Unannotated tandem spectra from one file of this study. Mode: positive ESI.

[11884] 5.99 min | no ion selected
184.1000[1.000]

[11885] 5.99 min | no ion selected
627.5000[1.000]

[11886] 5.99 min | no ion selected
625.5000[1.000]

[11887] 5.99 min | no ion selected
623.5000[1.000]

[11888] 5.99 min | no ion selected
570.6000[1.000]

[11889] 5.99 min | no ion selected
184.1000[1.000]

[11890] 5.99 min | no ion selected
605.6000[1.000]

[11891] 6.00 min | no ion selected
603.5000[1.000]

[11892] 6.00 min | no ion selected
601.5000[1.000]

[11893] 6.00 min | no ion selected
599.5000[1.000]

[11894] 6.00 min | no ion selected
184.1000[1.000]

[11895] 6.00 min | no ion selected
597.5000[1.000]

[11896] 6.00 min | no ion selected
577.5000[1.000]

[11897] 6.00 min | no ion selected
575.5000[1.000]

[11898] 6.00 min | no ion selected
346.3000[1.000]

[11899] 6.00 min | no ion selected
184.1000[1.000]

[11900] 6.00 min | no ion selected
184.1000[1.000]

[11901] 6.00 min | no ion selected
551.5000[1.000]

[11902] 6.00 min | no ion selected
549.5000[1.000]

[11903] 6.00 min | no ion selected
184.1000[1.000]

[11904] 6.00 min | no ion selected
346.3000[1.000]

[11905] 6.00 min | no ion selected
184.1000[1.000]

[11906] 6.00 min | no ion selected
184.1000[1.000]

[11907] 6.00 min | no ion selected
184.1000[1.000]

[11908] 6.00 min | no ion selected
346.3000[1.000]

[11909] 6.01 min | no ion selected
184.1000[1.000]

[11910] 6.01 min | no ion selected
184.1000[1.000]

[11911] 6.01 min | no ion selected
184.1000[1.000]

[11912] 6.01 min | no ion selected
184.1000[1.000]

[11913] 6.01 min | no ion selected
184.1000[1.000]

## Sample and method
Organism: Mus musculus
Mass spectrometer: Agilent 6460 QQQ
Metabolite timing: added before incubation
Treatment: MED1 low-complexity domain with 150 nM RNA
Material: liver metabolite extract with MED1 condensates
Method: standard dilution 1 in 20
Fraction: aqueous
Extract: no heat step
Dataset: Biomolecular condensates create phospholipid-enriched microenvironments (Part 6)
Repository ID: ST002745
